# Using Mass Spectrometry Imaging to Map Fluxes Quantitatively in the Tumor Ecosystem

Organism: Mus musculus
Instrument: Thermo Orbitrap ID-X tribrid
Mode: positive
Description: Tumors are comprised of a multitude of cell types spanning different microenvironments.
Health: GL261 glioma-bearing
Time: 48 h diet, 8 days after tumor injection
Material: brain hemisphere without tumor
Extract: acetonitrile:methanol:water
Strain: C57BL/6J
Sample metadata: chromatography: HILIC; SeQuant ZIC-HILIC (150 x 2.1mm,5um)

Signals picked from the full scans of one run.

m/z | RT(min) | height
271.105 | 7.34 | 3.3e3
112.087 | 7.34 | 3.1e3
202.228 | 7.34 | 3.0e3
216.087 | 7.37 | 4.3e4
87.043 | 7.37 | 2.2e4
104.069 | 7.37 | 2.2e4
173.477 | 7.37 | 2.1e4
402.056 | 7.37 | 2.0e4
256.928 | 7.37 | 1.7e4
176.961 | 7.37 | 1.3e4
102.055 | 7.37 | 1.1e4
220.004 | 7.37 | 1.1e4
321.952 | 7.37 | 8.8e3
278.910 | 7.37 | 7.9e3
88.039 | 7.37 | 5.9e3
319.063 | 7.37 | 5.3e3
99.044 | 7.37 | 5.2e3
356.887 | 7.37 | 3.1e3
383.116 | 7.40 | 6.0e4
84.044 | 7.40 | 5.8e4
123.055 | 7.40 | 3.6e4
243.026 | 7.40 | 3.5e4
309.094 | 7.40 | 2.7e4
109.028 | 7.40 | 2.7e4
562.155 | 7.40 | 2.1e4
93.045 | 7.40 | 1.7e4
731.606 | 7.40 | 1.5e4
84.044 | 7.40 | 1.3e4
261.037 | 7.40 | 1.3e4
145.050 | 7.40 | 1.0e4
281.030 | 7.40 | 9.8e3
74.096 | 7.40 | 9.6e3
219.027 | 7.40 | 9.5e3
422.123 | 7.40 | 7.7e3
424.038 | 7.40 | 6.5e3
106.053 | 7.40 | 6.2e3
360.996 | 7.40 | 6.1e3
462.023 | 7.40 | 5.8e3
262.046 | 7.40 | 5.0e3
103.955 | 7.40 | 4.4e3
440.962 | 7.40 | 4.3e3
225.016 | 7.40 | 4.2e3
171.113 | 7.44 | 6.3e4
262.051 | 7.44 | 5.1e4
277.053 | 7.44 | 2.1e4
138.091 | 7.44 | 2.0e4
170.092 | 7.44 | 2.0e4
285.121 | 7.44 | 1.5e4
588.087 | 7.44 | 1.1e4
134.045 | 7.44 | 9.4e3
88.076 | 7.44 | 8.7e3
207.005 | 7.44 | 8.6e3
116.071 | 7.44 | 7.4e3
481.116 | 7.44 | 7.0e3
284.080 | 7.44 | 6.5e3
150.055 | 7.44 | 6.2e3
182.190 | 7.44 | 6.2e3
389.132 | 7.44 | 5.4e3
305.001 | 7.44 | 5.2e3
380.112 | 7.44 | 5.2e3
222.149 | 7.44 | 4.1e3
129.102 | 7.44 | 3.5e3
476.161 | 7.44 | 3.3e3
112.051 | 7.47 | 3.9e4
127.073 | 7.47 | 3.7e4
104.037 | 7.47 | 2.5e4
158.129 | 7.47 | 8.1e3
507.034 | 7.47 | 6.2e3
154.086 | 7.47 | 3.5e3
162.076 | 7.47 | 3.5e3
275.037 | 7.47 | 3.1e3
346.041 | 7.50 | 3.1e4
93.040 | 7.50 | 1.6e4
469.050 | 7.50 | 1.6e4
191.066 | 7.50 | 8.7e3
484.117 | 7.50 | 6.6e3
380.858 | 7.50 | 6.3e3
605.012 | 7.50 | 5.0e3
241.985 | 7.50 | 2.7e3
144.101 | 7.53 | 2.7e4
158.154 | 7.53 | 1.6e4
121.086 | 7.53 | 1.1e4
142.948 | 7.53 | 1.0e4
137.046 | 7.53 | 9.6e3
132.102 | 7.53 | 7.4e3
300.892 | 7.53 | 6.4e3
262.140 | 7.53 | 6.3e3
304.162 | 7.53 | 5.1e3
316.904 | 7.53 | 4.9e3
118.086 | 7.53 | 4.7e3
329.157 | 7.53 | 3.7e3
219.005 | 7.56 | 2.0e4
93.045 | 7.56 | 1.7e4
103.131 | 7.56 | 1.4e4
273.037 | 7.56 | 1.3e4
313.029 | 7.56 | 1.2e4
338.886 | 7.56 | 4.0e3
220.935 | 7.56 | 3.9e3
298.097 | 7.56 | 3.9e3
318.202 | 7.56 | 3.9e3
